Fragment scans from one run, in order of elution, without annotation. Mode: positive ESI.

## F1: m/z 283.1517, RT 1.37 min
m/e         rel_int (%)
-----------------------
283.1512    100
192.0712    17
114.0941    16
183.0287    12
229.0550    12
243.9638    11
140.1216    10
152.0802    10
181.0528    9
149.1302    9

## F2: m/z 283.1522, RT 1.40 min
m/e         rel_int (%)
-----------------------
283.1503    100
183.0898    11
246.1224    7
281.0936    7
208.0639    6
239.0612    6
118.9752    6
243.0520    6
208.1134    6
145.0658    6

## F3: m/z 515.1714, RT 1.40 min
m/e         rel_int (%)
-----------------------
515.1709    100
309.1364    17
317.0832    12
311.1441    11
311.1114    9
201.0530    8
313.1630    8
143.0361    7
225.1088    7
329.1680    7

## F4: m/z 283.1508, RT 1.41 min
m/e         rel_int (%)
-----------------------
198.0434    100
223.0943    94
124.0459    87
185.0956    83
153.0209    81
217.0912    76
118.0879    69
199.0975    61
265.1493    59
155.0724    56

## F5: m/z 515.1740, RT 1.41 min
m/e         rel_int (%)
-----------------------
515.1716    100
317.0826    18
309.1258    13
313.1230    13
266.1209    12
337.1275    11
309.0963    10
338.1345    10
243.0715    8
317.1150    8

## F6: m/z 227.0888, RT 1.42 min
m/e         rel_int (%)
-----------------------
227.0893    100
163.0757    10
211.0970    9
167.1051    8
209.1543    8
209.0818    8
149.0628    7
96.0341     6
106.0769    6
151.1140    6

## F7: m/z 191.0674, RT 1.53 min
m/e         rel_int (%)
-----------------------
191.0673    100
144.1022    21
119.0837    15
145.0155    11
180.0444    10
135.0808    9
159.0646    9
163.0763    8
137.1023    8
148.1144    8

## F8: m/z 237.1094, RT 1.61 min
m/e         rel_int (%)
-----------------------
237.1081    100
104.0036    10
221.1113    10
167.0630    8
170.1130    8
219.0939    8
137.0598    7
160.9815    7
81.0721     6
215.0360    6

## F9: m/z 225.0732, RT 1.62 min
m/e         rel_int (%)
-----------------------
225.0745    100
95.0836     15
151.0678    12
174.0273    12
189.1262    11
113.0559    11
146.9967    10
207.1144    8
151.0224    8
162.0941    7

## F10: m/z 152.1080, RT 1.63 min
m/e         rel_int (%)
-----------------------
152.1066    100
109.0623    11
138.0383    9
125.9904    8
103.0250    7
137.0571    7
140.0479    6
145.0194    6
94.0650     5
95.0460     5

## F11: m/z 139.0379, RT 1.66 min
m/e         rel_int (%)
-----------------------
139.0379    100
111.0788    22
121.0656    18
111.0445    7
124.0349    5
125.0191    5
91.0519     4
104.0120    4
97.0644     4
97.9944     4

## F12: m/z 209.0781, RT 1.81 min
m/e         rel_int (%)
-----------------------
209.0812    100
151.1086    13
119.0642    9
123.1147    9
165.0157    9
115.0754    8
131.0672    8
123.0769    8
144.0471    8
181.0273    8

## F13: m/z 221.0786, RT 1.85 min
m/e         rel_int (%)
-----------------------
221.0788    100
167.1039    4
203.1266    3
163.0451    3
199.0783    3
157.0381    3
155.1110    2
163.0974    2
178.0172    2
178.1118    2

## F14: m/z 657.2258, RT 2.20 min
m/e         rel_int (%)
-----------------------
271.0315    100
156.0107    36
272.0348    15
273.0258    8
157.0135    5
207.1361    3

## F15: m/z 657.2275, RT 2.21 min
m/e         rel_int (%)
-----------------------
271.0303    100
156.0098    27
272.0367    13
273.0266    10
207.1379    5
116.0269    2
352.1957    2
225.1472    2

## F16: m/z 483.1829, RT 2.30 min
m/e         rel_int (%)
-----------------------
483.1856    100
267.1565    12
281.1387    11
255.1182    11
283.1480    9
151.0394    7
251.1299    6
225.1116    5
301.1499    4
129.0459    4

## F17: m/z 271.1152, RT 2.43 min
m/e         rel_int (%)
-----------------------
271.1147    100
99.0451     18
235.1264    14
109.0653    14
193.1206    14
237.1021    13
211.0774    12
135.0807    11
177.0859    11
269.1365    9

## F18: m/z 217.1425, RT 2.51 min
m/e         rel_int (%)
-----------------------
217.1453    100
159.0817    19
137.0998    13
97.1011     12
204.1019    11
176.1270    10
215.1254    9
197.0570    9
174.0727    9
181.9852    9

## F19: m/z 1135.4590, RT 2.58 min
m/e         rel_int (%)
-----------------------
249.1124    100
267.1223    54
219.1011    42
237.1119    16
250.1152    13
268.1259    8
220.1046    5
417.1538    4
421.1834    3
189.0886    3

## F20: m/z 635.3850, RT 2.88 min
m/e         rel_int (%)
-----------------------
635.3881    100
133.0856    72
89.0588     61
177.1110    34
351.1769    29
221.1367    19
309.1667    12
307.1575    11
265.1447    11
335.1493    10

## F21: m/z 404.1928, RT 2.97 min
m/e         rel_int (%)
-----------------------
272.1501    100
404.1929    43
273.1553    15
173.0698    6
351.2184    4
274.1548    3
172.0647    3
174.0728    3
352.2132    3
167.1060    2

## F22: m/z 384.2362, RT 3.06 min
m/e         rel_int (%)
-----------------------
133.0856    100
89.0588     87
177.1139    44
250.1549    41
155.0988    38
124.0806    31
199.1281    23
232.1437    21
117.0900    19
80.0536     15

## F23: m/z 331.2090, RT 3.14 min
m/e         rel_int (%)
-----------------------
331.2091    100
329.1933    11
297.2095    1
293.1763    1
155.1062    1

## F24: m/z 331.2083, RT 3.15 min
m/e         rel_int (%)
-----------------------
331.2092    100
329.1921    13
101.0594    1
279.1913    1
237.1055    1
177.1244    1
99.0450     1
125.0605    1
125.0970    1
329.1544    1

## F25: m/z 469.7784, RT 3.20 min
m/e         rel_int (%)
-----------------------
133.0844    100
89.0589     90
467.2621    83
177.1121    77
461.2646    62
232.1298    49
188.1029    44
210.1159    43
144.0788    38
199.1251    35

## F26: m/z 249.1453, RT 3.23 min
m/e         rel_int (%)
-----------------------
249.1466    100
191.1069    6
147.0793    5
173.0929    5
172.0952    4
181.0887    3
179.0906    3
122.0604    3
169.1010    3
176.1061    3

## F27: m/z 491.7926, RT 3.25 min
m/e         rel_int (%)
-----------------------
89.0591     100
133.0836    77
177.1106    53
166.0895    50
483.2781    45
188.1028    44
480.8027    40
221.1382    40
210.1150    35
232.1270    34

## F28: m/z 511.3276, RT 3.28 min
m/e         rel_int (%)
-----------------------
133.0865    100
89.0592     89
177.1105    77
505.2935    70
502.8143    60
221.1379    47
509.2744    46
494.2964    40
188.1021    38
199.1264    33

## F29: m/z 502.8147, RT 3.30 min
m/e         rel_int (%)
-----------------------
133.0867    100
89.0595     68
177.1118    64
221.1397    38
265.1635    24
501.2550    21
188.1027    21
199.1257    20
210.1163    16
155.0993    16

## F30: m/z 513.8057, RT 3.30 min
m/e         rel_int (%)
-----------------------
89.0591     100
133.0861    85
177.1112    66
505.2898    41
254.1439    32
494.3067    28
166.0901    27
210.1160    26
511.3215    25
503.3156    21

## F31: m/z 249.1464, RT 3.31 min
m/e         rel_int (%)
-----------------------
249.1464    100
121.0654    7
151.0675    6
167.1028    5
121.1029    5
232.1300    5
135.0790    4
141.0027    4
122.1029    4
111.0792    4

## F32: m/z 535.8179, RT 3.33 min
m/e         rel_int (%)
-----------------------
133.0863    100
89.0592     75
527.3063    64
177.1122    63
527.8097    47
535.8124    41
144.0759    35
524.8239    34
221.1378    34
166.0920    33

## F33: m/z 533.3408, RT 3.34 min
m/e         rel_int (%)
-----------------------
133.0844    100
177.1129    55
527.2978    54
524.8276    53
525.3302    49
232.1338    46
89.0594     45
188.1004    34
166.0919    30
221.1383    24

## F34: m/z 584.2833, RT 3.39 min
m/e         rel_int (%)
-----------------------
184.0730    100
584.2825    69
582.3222    46
581.3521    36
185.0774    12
133.0874    6
409.1801    5
247.1332    4
181.0496    4
124.9999    4

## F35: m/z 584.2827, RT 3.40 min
m/e         rel_int (%)
-----------------------
582.3225    100
184.0724    48
584.2841    34
581.3510    18
581.2922    5
185.0753    3
125.0011    3
181.0461    2
133.0877    2
572.3362    2

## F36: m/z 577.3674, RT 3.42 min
m/e         rel_int (%)
-----------------------
89.0588     100
133.0839    99
177.1125    75
571.3288    67
209.0802    64
568.8489    56
221.1414    55
575.2706    47
210.1164    42
577.3615    42

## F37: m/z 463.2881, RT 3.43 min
m/e         rel_int (%)
-----------------------
463.2884    100
461.2281    5
447.2258    5
143.1062    3
165.0916    3
189.1234    3
243.1591    3
449.2578    3
163.0795    3
431.2238    3

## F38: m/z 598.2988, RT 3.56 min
m/e         rel_int (%)
-----------------------
184.0731    100
598.2991    77
185.0757    6
124.9974    4
595.3467    3

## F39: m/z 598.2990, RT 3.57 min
m/e         rel_int (%)
-----------------------
184.0735    100
598.2999    100
185.0760    6
124.9995    5
595.3386    3

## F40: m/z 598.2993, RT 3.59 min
m/e         rel_int (%)
-----------------------
184.0732    100
598.2985    60
185.0771    10
595.3663    4
124.9979    3
86.0960     2
321.1648    2

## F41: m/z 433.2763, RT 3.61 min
m/e         rel_int (%)
-----------------------
433.2766    100
431.2271    5
153.0988    1
417.2673    1
151.0759    1
431.1744    1
287.1547    1
413.2060    1
245.1351    1
298.0984    1

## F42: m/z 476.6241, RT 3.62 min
m/e         rel_int (%)
-----------------------
133.0866    100
89.0602     51
177.1133    50
155.1006    47
146.0918    41
124.0794    37
80.0544     26
168.1069    17
221.1363    17
199.1271    17

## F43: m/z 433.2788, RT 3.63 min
m/e         rel_int (%)
-----------------------
433.2768    100
431.2267    6
431.2533    6
377.2348    3
287.1473    2
123.0444    2
107.0501    2
417.2253    2
161.0928    1
259.1456    1

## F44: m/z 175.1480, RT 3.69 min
m/e         rel_int (%)
-----------------------
175.1493    100
119.0823    25
133.0995    19
152.0771    12
81.0670     11
146.0450    8
161.0864    8
145.8578    7
142.0794    7
107.0860    7

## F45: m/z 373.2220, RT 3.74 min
m/e         rel_int (%)
-----------------------
373.2186    100
171.1015    15
99.0427     11
371.2491    10
209.1543    8
125.0981    8
355.2061    7
121.1038    7
209.1222    7
145.0838    7

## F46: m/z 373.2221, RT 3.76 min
m/e         rel_int (%)
-----------------------
373.2234    100
157.0861    27
337.2398    17
209.1159    15
155.1040    14
169.0855    13
107.0848    12
239.1370    11
97.0991     11
221.1538    11

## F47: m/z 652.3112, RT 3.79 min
m/e         rel_int (%)
-----------------------
184.0734    100
652.3044    59
649.3586    19
649.3088    12
471.2564    9
283.1238    8
335.1870    8
186.0799    7
395.2119    7
650.2504    7

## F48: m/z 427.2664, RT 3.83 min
m/e         rel_int (%)
-----------------------
427.2665    100
409.1077    57
125.0943    41
117.0918    35
109.0639    33
285.0224    33
411.1054    31
425.2505    30
425.2136    28
233.1594    26

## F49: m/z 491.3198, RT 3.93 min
m/e         rel_int (%)
-----------------------
491.3191    100
489.2426    10
107.0854    5
165.0899    3
475.2509    2
209.1135    2
231.1265    2
251.1670    2
191.0707    2
389.1893    2

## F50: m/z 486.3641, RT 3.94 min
m/e         rel_int (%)
-----------------------
469.3351    100
117.0902    49
175.1331    45
233.1772    42
195.1000    41
484.3015    39
483.2594    38
103.0779    34
183.1049    31
119.0840    28

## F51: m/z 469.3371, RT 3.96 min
m/e         rel_int (%)
-----------------------
467.2607    100
175.1339    75
117.0901    63
469.3376    28
285.0182    27
251.1289    26
467.2250    23
466.2504    19
123.0429    18
354.2054    15

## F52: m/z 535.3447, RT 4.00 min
m/e         rel_int (%)
-----------------------
535.3419    100
533.3064    13
533.2802    11
532.3133    2
334.1761    2
517.3120    2
335.1782    2
119.0861    2
145.1024    2
137.0941    2

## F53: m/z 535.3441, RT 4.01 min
m/e         rel_int (%)
-----------------------
535.3400    100
533.3058    22
333.2061    3
532.3039    3
519.3224    3
517.2977    2
135.0811    2
133.0870    2
123.0792    2
209.1513    2

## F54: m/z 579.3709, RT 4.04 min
m/e         rel_int (%)
-----------------------
579.3683    100
577.3381    14
576.3227    5
576.3655    3
153.0944    3
184.0736    3
577.2509    2
564.3510    2
577.2081    2
79.0560     2

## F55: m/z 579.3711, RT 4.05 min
m/e         rel_int (%)
-----------------------
579.3680    100
577.3338    21
184.0737    3
309.1992    3
125.0576    2
541.2869    2
562.3733    2
563.3564    2
295.1982    2
289.1841    2

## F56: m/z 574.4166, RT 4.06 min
m/e         rel_int (%)
-----------------------
574.4136    100
117.0925    48
557.3912    48
155.1068    27
233.1717    27
571.3029    24
83.0474     20
197.1266    20
267.1595    19
251.1259    19

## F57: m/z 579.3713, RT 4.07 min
m/e         rel_int (%)
-----------------------
577.3349    100
213.1086    12
135.0824    11
576.3513    11
269.1643    11
184.0769    10
337.1944    10
542.3477    9
149.0972    8
253.1807    8

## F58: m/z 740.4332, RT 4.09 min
m/e         rel_int (%)
-----------------------
184.0723    100
740.4376    31
125.0010    10
738.4217    9
185.0771    8
737.4156    8
407.1953    6
449.2414    5
167.1012    5
379.1892    4

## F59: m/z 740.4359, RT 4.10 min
m/e         rel_int (%)
-----------------------
740.4337    100
184.0728    70
738.4186    10
737.4364    7
185.0799    6
722.4208    5
721.4098    4
737.3600    4
622.3287    4
582.3006    4

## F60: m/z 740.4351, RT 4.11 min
m/e         rel_int (%)
-----------------------
184.0731    100
740.4333    88
737.3959    10
738.4031    8
722.4180    6
185.0743    5
704.4053    4
723.4176    3
622.3301    3
351.1753    3

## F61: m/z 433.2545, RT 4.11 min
m/e         rel_int (%)
-----------------------
433.2568    100
245.1387    85
227.1286    67
415.2319    45
397.2194    25
171.1016    25
125.0950    22
189.1099    12
431.2365    9
414.2291    9

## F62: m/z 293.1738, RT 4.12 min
m/e         rel_int (%)
-----------------------
293.1704    100
291.1761    15
183.1015    13
127.0781    13
147.1171    12
161.0964    12
277.1844    10
239.1103    10
149.1306    9
273.1104    9

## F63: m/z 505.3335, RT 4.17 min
m/e         rel_int (%)
-----------------------
505.3344    100
503.2886    10
503.3405    6
503.2400    5
315.1796    4
467.2613    4
251.1177    4
191.1471    3
195.0997    3
502.2718    3

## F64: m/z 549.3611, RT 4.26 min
m/e         rel_int (%)
-----------------------
549.3610    100
547.2905    5
547.3251    4
184.0723    3
111.0776    1
532.3039    1
546.2714    1
513.3284    1
335.1806    1
291.1569    1

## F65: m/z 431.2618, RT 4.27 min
m/e         rel_int (%)
-----------------------
431.2613    100
227.1263    5
377.2674    5
245.1360    4
395.2740    4
415.2295    4
429.2374    3
111.0795    3
429.1934    3
183.1007    3

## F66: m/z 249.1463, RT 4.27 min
m/e         rel_int (%)
-----------------------
249.1476    100
205.0055    8
137.1007    7
148.1197    7
215.1214    7
83.0868     7
147.1143    7
164.0596    6
212.0696    6
210.0625    6

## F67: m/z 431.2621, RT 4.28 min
m/e         rel_int (%)
-----------------------
431.2604    100
415.2409    5
125.0938    5
227.1290    4
377.2680    4
245.1380    4
395.2498    3
171.1041    2
399.2391    2
97.1000     2

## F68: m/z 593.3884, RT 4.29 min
m/e         rel_int (%)
-----------------------
593.3879    100
591.3173    12
591.3815    5
590.3878    4
245.1391    3
227.1275    2
590.2795    2
590.3207    2
555.2727    1
539.3522    1

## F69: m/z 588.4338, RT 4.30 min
m/e         rel_int (%)
-----------------------
588.4330    100
571.4077    86
586.3259    53
117.0902    49
175.1312    48
585.3230    34
125.0956    32
179.1032    27
233.1756    25
245.1404    25

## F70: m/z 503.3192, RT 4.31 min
m/e         rel_int (%)
-----------------------
503.3186    100
501.2890    6
484.3527    4
373.2141    3
117.0931    3
189.1161    3
467.2530    3
501.3336    3
175.1349    3
447.3044    3

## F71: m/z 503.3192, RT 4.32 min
m/e         rel_int (%)
-----------------------
503.3173    100
501.2835    5
501.2423    3
245.1374    2
315.1913    2
484.3530    2
211.1345    2
487.2637    2
127.0759    2
227.1301    2

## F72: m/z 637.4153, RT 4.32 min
m/e         rel_int (%)
-----------------------
637.4125    100
635.3693    25
634.3650    5
351.2160    4
635.2695    3
121.1035    3
263.1306    2
409.2018    2
149.0974    2
277.1149    2

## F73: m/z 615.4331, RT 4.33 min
m/e         rel_int (%)
-----------------------
117.0909    100
613.3275    59
233.1750    56
175.1322    51
153.0914    37
612.3393    33
615.4294    27
167.1039    26
227.1270    23
533.3641    22

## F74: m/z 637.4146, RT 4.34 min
m/e         rel_int (%)
-----------------------
637.4117    100
635.3765    22
635.2945    5
634.3758    4
225.1166    3
307.1541    3
321.1616    2
351.2166    2
184.0750    2
251.1285    2

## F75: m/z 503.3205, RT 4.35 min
m/e         rel_int (%)
-----------------------
503.3189    100
227.1287    6
501.2809    5
245.1363    4
299.1439    4
487.2916    3
177.0895    3
369.2162    3
191.1401    3
171.1013    3

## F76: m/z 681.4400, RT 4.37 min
m/e         rel_int (%)
-----------------------
681.4390    100
679.3973    14
678.3958    6
184.0722    5
664.3759    3
119.0847    3
253.1081    3
504.2689    3
677.3646    3
375.2169    3

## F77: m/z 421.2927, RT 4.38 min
m/e         rel_int (%)
-----------------------
421.2939    100
419.2367    40
419.2752    29
403.2898    9
295.1647    6
401.2673    6
227.1247    5
123.0412    5
361.2257    5
401.2240    5

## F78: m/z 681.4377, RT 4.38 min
m/e         rel_int (%)
-----------------------
681.4387    100
679.4055    12
678.3839    9
351.2136    6
679.3281    6
149.0966    4
433.2337    4
197.0763    4
125.0976    4
354.2371    4

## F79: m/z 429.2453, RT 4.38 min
m/e         rel_int (%)
-----------------------
429.2454    100
427.2619    23
209.1570    18
275.1289    18
125.0950    17
395.2894    15
409.2520    14
395.2726    14
143.1082    14
149.0957    13

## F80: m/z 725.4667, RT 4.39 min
m/e         rel_int (%)
-----------------------
725.4636    100
184.0731    11
723.4496    9
723.3815    9
722.4429    7
687.4024    5
723.3406    5
83.0482     4
562.2833    4
381.2003    4

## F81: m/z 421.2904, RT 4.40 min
m/e         rel_int (%)
-----------------------
421.2906    100
419.2797    49
419.2417    46
419.2012    13
217.1380    10
261.1446    7
383.1820    7
209.0752    6
207.1001    6
373.2010    6

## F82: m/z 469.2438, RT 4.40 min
m/e         rel_int (%)
-----------------------
469.2396    100
467.2203    28
151.1118    28
467.2674    23
159.0784    21
121.0982    20
227.1229    19
293.1760    18
453.2546    16
125.0935    14

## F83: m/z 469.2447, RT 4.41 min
m/e         rel_int (%)
-----------------------
469.2440    100
467.2661    28
125.0966    24
466.2484    21
171.1028    19
97.1003     15
467.3113    15
467.2198    13
207.0983    12
81.0669     11

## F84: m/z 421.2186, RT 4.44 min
m/e         rel_int (%)
-----------------------
421.2224    100
419.2763    48
419.2351    37
233.1134    31
95.0863     10
361.2306    6
385.2681    6
405.2204    6
217.1435    5
321.1609    5

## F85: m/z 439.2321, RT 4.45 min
m/e         rel_int (%)
-----------------------
439.2300    100
437.2780    30
436.2735    28
312.1273    21
294.1105    15
423.1288    12
425.2547    8
221.1541    7
121.1039    7
405.2646    7

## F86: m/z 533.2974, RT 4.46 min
m/e         rel_int (%)
-----------------------
531.2997    100
515.2864    61
419.2363    43
517.2985    34
477.2847    33
495.3381    30
251.1220    29
157.0887    28
359.2050    28
530.3092    28

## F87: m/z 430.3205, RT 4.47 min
m/e         rel_int (%)
-----------------------
395.2792    100
377.2677    38
165.1285    28
428.2725    28
133.1000    28
393.2578    22
245.1399    21
99.0440     20
399.2294    19
273.1862    19

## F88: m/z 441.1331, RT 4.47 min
m/e         rel_int (%)
-----------------------
439.2281    100
294.1155    32
312.1269    25
441.1393    18
246.1476    14
139.1114    13
280.1555    10
233.1447    10
163.0641    9
161.0490    9

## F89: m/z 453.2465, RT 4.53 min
m/e         rel_int (%)
-----------------------
453.2440    100
451.2630    61
209.1201    17
265.1404    12
335.1891    12
133.1021    10
121.1010    10
451.2110    9
283.1560    9
233.1145    8

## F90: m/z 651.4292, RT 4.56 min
m/e         rel_int (%)
-----------------------
651.4288    100
649.3477    11
649.4080    6
337.2021    5
648.3463    4
321.1664    2
183.0984    2
175.1258    2
649.2430    2
636.3849    2

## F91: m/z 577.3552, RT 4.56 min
m/e         rel_int (%)
-----------------------
577.3543    100
575.3199    27
505.3326    21
506.3354    9
125.0935    5
574.3047    5
211.1409    5
387.1952    4
557.3407    4
575.2581    4

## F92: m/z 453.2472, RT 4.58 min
m/e         rel_int (%)
-----------------------
453.2449    100
451.2631    30
227.1317    9
437.3032    8
195.1062    6
349.2007    6
253.1427    5
289.1825    5
238.1436    4
139.1152    4

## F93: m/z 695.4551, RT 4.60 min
m/e         rel_int (%)
-----------------------
695.4572    100
693.3606    5
184.0748    4
693.4393    4
693.4093    4
692.3869    3
209.1155    3
351.1727    2
151.1124    2
693.3086    2

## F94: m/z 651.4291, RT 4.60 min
m/e         rel_int (%)
-----------------------
651.4273    100
649.3594    17
649.4179    14
171.1048    6
167.1032    5
507.2423    5
613.3191    5
631.3622    5
305.1466    4
648.3390    4

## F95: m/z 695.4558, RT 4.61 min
m/e         rel_int (%)
-----------------------
695.4531    100
693.3705    10
692.4354    6
379.2429    5
692.3646    4
267.1580    4
151.1119    3
191.1054    3
351.2515    3
397.2122    3

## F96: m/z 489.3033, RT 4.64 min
m/e         rel_int (%)
-----------------------
489.3029    100
487.3101    3
453.2787    3
133.1032    3
453.2640    3
487.2342    3
191.1385    2
163.1128    2
149.0561    2
201.1189    2

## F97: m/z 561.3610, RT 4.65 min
m/e         rel_int (%)
-----------------------
561.3603    100
559.3261    12
227.1281    5
125.0958    4
541.2985    4
505.3312    3
107.0838    3
399.1931    2
413.2110    2
165.0902    2

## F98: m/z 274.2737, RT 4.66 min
m/e         rel_int (%)
-----------------------
274.2755    100
256.2665    20
175.1001    6
251.0391    6
160.0784    5
99.0790     5
91.0608     5
192.0876    5
138.1010    5
139.0002    5

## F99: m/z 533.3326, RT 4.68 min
m/e         rel_int (%)
-----------------------
373.2205    100
387.2390    62
515.3251    61
531.2936    58
184.0723    43
374.2266    41
518.3260    39
217.1448    37
171.1037    36
497.3163    36

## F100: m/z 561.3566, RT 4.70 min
m/e         rel_int (%)
-----------------------
561.3571    100
559.3250    16
541.2975    5
227.1281    5
558.3201    5
443.2361    4
181.0798    4
523.2888    4
370.2695    3
299.2005    3

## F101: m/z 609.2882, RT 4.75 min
m/e         rel_int (%)
-----------------------
609.2891    100
607.3529    13
607.2812    7
421.1808    6
607.4101    6
423.1948    5
606.4114    5
606.3255    4
209.0782    4
606.3505    4

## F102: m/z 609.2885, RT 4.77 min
m/e         rel_int (%)
-----------------------
609.2905    100
607.3444    20
423.1984    12
607.2995    12
606.3193    10
606.4019    10
495.2407    8
419.2440    7
421.1831    7
606.3520    7

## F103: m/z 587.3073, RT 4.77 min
m/e         rel_int (%)
-----------------------
227.1265    100
569.2953    60
587.3079    36
570.2964    34
413.2151    30
415.2261    29
584.3169    25
585.3180    21
139.0721    21
291.1943    20

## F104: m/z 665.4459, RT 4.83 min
m/e         rel_int (%)
-----------------------
665.4444    100
663.4034    5
663.3382    3
662.3668    2
645.3665    2
663.3042    2
663.4875    1
662.5034    1
227.1355    1
513.2893    1

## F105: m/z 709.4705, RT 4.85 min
m/e         rel_int (%)
-----------------------
709.4724    100
184.0739    7
707.3906    5
707.4588    4
706.4379    2
367.2161    2
675.4062    2
349.1959    2
417.2371    1
648.3458    1

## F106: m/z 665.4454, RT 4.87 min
m/e         rel_int (%)
-----------------------
665.4457    100
663.4130    7
662.3906    5
227.1281    5
663.3488    4
627.3365    3
662.4960    2
145.0998    2
335.2108    2
283.1556    2

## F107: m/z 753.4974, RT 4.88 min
m/e         rel_int (%)
-----------------------
753.4951    100
227.1280    8
751.4708    8
751.4269    7
750.4501    4
279.1604    4
751.3820    3
431.1576    3
331.1883    3
437.2454    3

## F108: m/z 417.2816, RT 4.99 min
m/e         rel_int (%)
-----------------------
417.2817    100
119.0843    19
415.2260    11
414.1640    7
125.0973    5
229.1478    4
191.1056    3
227.1227    3
239.1470    3
115.0774    3

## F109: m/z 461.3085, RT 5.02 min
m/e         rel_int (%)
-----------------------
461.3088    100
459.2687    9
392.1652    7
217.1478    6
459.3361    6
445.3314    6
391.1462    6
441.2968    4
458.7441    4
396.1473    4

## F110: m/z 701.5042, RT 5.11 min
m/e         rel_int (%)
-----------------------
117.0902    100
175.1328    78
233.1731    51
161.1171    38
219.1602    34
349.2589    33
701.5021    32
184.0717    17
291.2161    16
407.2936    14

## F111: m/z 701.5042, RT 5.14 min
m/e         rel_int (%)
-----------------------
175.1315    100
117.0923    87
233.1760    76
701.5035    54
99.0795     27
699.3768    23
161.1161    21
135.0789    20
335.2460    19
227.1256    18

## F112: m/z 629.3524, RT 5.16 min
m/e         rel_int (%)
-----------------------
611.3452    100
227.1289    54
387.2385    44
469.2390    41
627.3328    39
369.2242    36
441.2469    35
171.1026    33
629.3539    31
626.3256    30

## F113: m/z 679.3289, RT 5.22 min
m/e         rel_int (%)
-----------------------
677.4448    100
679.3331    58
491.2242    13
184.0730    13
677.2950    9
167.1097    8
659.4098    8
471.2540    8
663.3712    7
453.2561    7

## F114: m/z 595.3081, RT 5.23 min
m/e         rel_int (%)
-----------------------
595.3079    100
227.1279    15
593.3389    13
579.2420    12
125.0940    11
107.0863    10
183.1739    10
407.2052    8
207.1468    8
577.3647    8

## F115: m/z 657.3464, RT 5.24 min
m/e         rel_int (%)
-----------------------
227.1303    100
117.0928    71
115.0740    40
233.1723    35
175.1331    34
469.2424    32
415.2339    32
171.1021    30
228.1345    29
125.0973    28

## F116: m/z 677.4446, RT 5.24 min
m/e         rel_int (%)
-----------------------
677.4456    100
675.3649    7
227.1268    6
415.2345    5
184.0753    5
487.2529    4
469.2413    4
674.4047    4
241.1415    4
491.2209    4

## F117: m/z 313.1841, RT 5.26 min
m/e         rel_int (%)
-----------------------
313.1843    100
85.1025     14
185.0275    14
295.2289    13
109.0983    13
189.1319    13
91.0556     12
249.2076    10
293.2108    10
183.1082    10

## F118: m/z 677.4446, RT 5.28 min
m/e         rel_int (%)
-----------------------
677.4449    100
184.0742    9
227.1294    5
675.3585    4
675.4137    3
470.2363    2
143.1055    2
171.1017    2
155.1077    2
457.2563    2
